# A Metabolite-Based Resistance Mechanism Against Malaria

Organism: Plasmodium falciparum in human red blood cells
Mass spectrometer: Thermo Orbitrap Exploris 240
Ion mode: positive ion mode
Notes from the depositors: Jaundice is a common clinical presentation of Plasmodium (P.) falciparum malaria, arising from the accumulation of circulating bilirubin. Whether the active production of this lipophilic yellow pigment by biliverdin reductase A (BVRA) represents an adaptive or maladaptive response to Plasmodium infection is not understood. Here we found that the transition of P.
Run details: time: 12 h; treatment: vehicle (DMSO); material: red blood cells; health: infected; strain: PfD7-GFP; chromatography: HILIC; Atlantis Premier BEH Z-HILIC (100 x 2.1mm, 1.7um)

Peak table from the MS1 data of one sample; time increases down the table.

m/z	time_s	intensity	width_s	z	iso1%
74.0971	766	2.2e5	10	-	-
213.0900	767	1.4e5	8	-	-
757.1499	767	9.8e4	17	-	-
263.0869	768	8.2e4	9	-	-
243.1573	769	1.4e5	10	2	29
891.0589	770	1.1e5	12	-	-
757.2008	770	9.5e4	10	-	-
103.1227	771	8.6e4	63	-	-
844.4961	771	7.1e4	6	-	-
799.1599	771	7.1e4	12	-	-
130.1587	772	3.4e5	376	-	-
890.9997	772	1.8e5	11	-	-
843.6655	772	1.1e5	5	1	34
757.4511	772	1.0e5	7	-	-
219.1335	772	9.5e4	7	-	-
841.2775	773	3.5e5	17	-	-
263.0822	773	1.3e5	6	-	-
164.0080	773	8.0e4	17	-	-
889.8795	773	6.6e4	8	-	-
841.4447	774	3.7e5	11	-	-
890.8230	774	3.2e5	10	-	-
796.9477	774	2.6e5	9	-	-
203.2226	774	1.5e5	8	-	-
843.6107	774	8.1e4	33	1	68
247.1083	774	7.8e4	7	-	-
891.1765	774	7.2e4	11	-	-
799.3687	774	6.1e4	6	-	-
841.5559	775	2.3e5	4	1	20
234.1808	775	1.1e5	12	-	-
498.2549	775	7.0e4	8	-	-
843.4986	775	6.5e4	13	-	-
797.2110	776	2.5e5	8	-	-
890.8823	776	2.3e5	9	-	-
841.5005	776	2.3e5	9	-	-
324.0585	776	1.3e5	14	-	-
796.8949	776	1.2e5	11	-	-
843.7219	776	8.7e4	14	-	-
757.5509	776	8.6e4	10	-	-
890.9409	777	2.5e5	13	-	-
840.9986	777	8.3e4	12	-	-
255.0464	777	7.6e4	7	-	-
799.5269	777	6.5e4	6	-	-
759.3003	777	6.1e4	6	-	-
175.1226	778	1.8e5	5	-	-
74.0971	778	1.5e5	4	-	-
374.3006	778	1.1e5	41	-	-
189.1593	778	1.0e5	7	-	-
250.0931	778	6.6e4	5	-	-
495.1008	779	2.8e5	6	1	17
614.3461	779	2.3e5	24	3	111
114.0547	779	1.3e5	84	-	-
260.0525	779	1.3e5	7	-	-
70.0649	779	1.1e5	7	-	-
221.0764	779	7.0e4	9	-	-
842.7205	779	6.5e4	6	-	-
757.2505	780	1.5e5	6	-	-
344.0652	780	1.3e5	6	-	-
298.0963	780	1.0e5	7	-	-
461.2712	780	7.7e4	9	-	-
797.0528	781	3.5e5	13	-	-
338.1193	781	6.0e4	16	-	-
841.8338	781	6.0e4	12	-	-
236.1495	781	5.9e4	7	-	-
116.0703	782	4.0e5	8	-	-
175.1130	782	3.6e5	11	-	-
857.5677	782	1.4e5	10	-	-
730.6917	782	5.8e4	21	-	-
194.1171	783	4.3e5	59	-	-
647.2299	783	1.4e5	6	-	-
799.3165	783	1.4e5	8	-	-
438.3780	783	6.5e4	151	-	-
615.3489	783	6.4e4	17	-	-
890.7644	783	3.7e5	7	-	-
797.2638	783	3.0e5	6	-	-
896.5871	783	2.3e5	5	-	-
841.0534	783	1.8e5	4	-	-
799.4749	783	1.1e5	13	-	-
857.1671	783	8.2e4	12	-	-
714.8076	783	7.1e4	15	-	-
168.0652	783	7.0e4	39	-	-
857.7685	783	6.6e4	14	-	-
506.9955	783	6.4e4	10	-	-
334.3372	783	6.3e4	23	-	-
180.1352	784	3.5e5	6	-	-
70.0650	784	3.1e5	8	-	-
447.2065	784	3.0e5	6	-	-
157.1081	784	2.6e5	6	-	-
841.6676	784	2.2e5	6	-	-
890.4084	784	1.9e5	6	-	-
890.4693	784	1.8e5	6	-	-
857.2673	784	1.8e5	9	-	-
757.4011	784	1.5e5	14	-	-
355.2501	784	1.5e5	5	-	-
621.3181	784	1.3e5	6	-	-
779.6084	784	1.3e5	13	-	-
779.6986	784	1.2e5	8	-	-
469.1885	784	1.2e5	7	-	-
213.0744	784	1.1e5	10	-	-
851.9710	784	1.0e5	12	3	107
182.1358	784	1.0e5	6	-	-
799.4215	784	9.5e4	6	-	-
292.1974	784	8.1e4	6	-	-
779.8811	784	8.0e4	8	-	-
261.1304	784	7.8e4	8	-	-
399.2377	784	7.4e4	5	-	-
719.2947	784	7.2e4	4	-	-
893.0571	784	6.9e4	14	-	-
179.0900	784	6.5e4	6	-	-
604.9721	784	5.8e4	10	-	-
380.3363	784	5.8e4	101	-	-
130.0972	785	4.3e5	7	-	-
197.1005	785	3.9e5	14	-	-
896.4095	785	2.3e5	6	-	-
757.3488	785	2.1e5	4	-	-
567.1651	785	1.6e5	7	-	-
797.3164	785	1.5e5	6	1	46
721.2861	785	1.4e5	13	-	-
112.0867	785	1.3e5	7	-	-
896.5271	785	1.3e5	8	-	-
852.1384	785	1.2e5	14	3	98
838.8867	785	1.1e5	7	-	-
799.2099	785	1.1e5	9	-	-
246.1808	785	1.1e5	6	-	-
779.7900	785	7.7e4	8	-	-
757.4502	785	7.5e4	6	-	-
371.2118	785	7.0e4	8	-	-
802.3163	785	6.8e4	9	-	-
840.7771	785	6.7e4	7	-	-
98.0598	785	6.2e4	63	-	-
416.2132	785	6.2e4	15	-	-
846.6095	785	6.1e4	10	-	-
842.6084	785	6.1e4	15	-	-
144.9819	785	6.0e4	128	-	-
336.3102	785	5.9e4	101	-	-
295.0772	786	3.0e5	11	-	-
375.2231	786	1.6e5	6	-	-
857.6685	786	1.6e5	6	-	-
127.0975	786	1.5e5	7	-	-
896.4685	786	1.3e5	8	-	-
188.1153	786	9.9e4	5	-	-
545.1834	786	9.1e4	6	-	-
129.1132	786	7.9e4	10	-	-
311.0511	786	6.9e4	10	-	-
730.5482	786	6.0e4	10	-	-
188.1753	787	2.0e5	9	-	-
300.2011	787	1.3e5	248	-	-
721.3345	787	8.6e4	8	-	-
344.2272	787	8.6e4	181	-	-
855.7650	787	5.9e4	6	-	-
218.9838	788	9.4e4	44	-	-
510.1582	788	6.6e4	8	-	-
846.9427	789	8.8e4	7	-	-
190.9568	790	1.2e5	16	-	-
273.1381	790	7.6e4	26	-	-
430.8608	791	1.5e5	13	-	-
188.9572	791	1.3e5	15	-	-
373.9107	791	8.3e4	14	-	-
335.9310	791	6.3e4	16	-	-
164.0079	792	8.9e4	12	-	-
332.8841	792	7.9e4	14	-	-
294.9044	792	5.8e4	13	-	-
249.0712	793	1.6e5	9	-	-
275.9339	793	7.5e4	25	-	-
248.0872	794	9.9e4	8	-	-
393.3383	794	6.6e4	24	-	-
215.6179	794	6.5e4	6	-	-
308.0635	795	2.3e5	6	-	-
375.3209	795	1.4e5	16	1	25
430.2286	795	6.5e4	7	-	-
112.0502	795	6.3e4	7	-	-
358.0291	797	1.1e5	15	-	-
358.2076	797	7.2e4	12	-	-
355.1717	800	6.5e4	8	-	-
843.8329	801	7.5e4	8	-	-
169.0944	802	1.8e5	11	-	-
799.4757	802	6.6e4	4	-	-
147.1163	802	5.8e4	8	-	-
857.4678	803	2.2e5	5	-	-
485.1980	803	2.0e5	8	1	25
846.8316	803	1.6e5	7	-	-
857.3675	803	1.5e5	9	-	-
779.6080	803	1.3e5	10	-	-
779.5168	803	1.3e5	9	-	-
893.2352	803	1.3e5	5	-	-
779.7902	803	1.0e5	13	-	-
779.8813	803	8.5e4	6	-	-
587.1477	803	7.7e4	6	-	-
840.6667	803	6.5e4	9	-	-
84.0805	804	5.6e5	10	-	-
156.0764	804	2.0e5	6	-	-
129.1020	804	1.8e5	6	-	-
136.1061	804	1.5e5	6	-	-
161.1280	804	1.5e5	4	-	-
779.4254	804	1.5e5	7	-	-
779.6993	804	1.2e5	8	-	-
293.2177	804	1.0e5	6	-	-
796.1568	804	9.7e4	6	-	-
489.1710	804	8.3e4	6	-	-
152.1292	804	7.1e4	6	-	-
857.9693	804	7.1e4	9	-	-
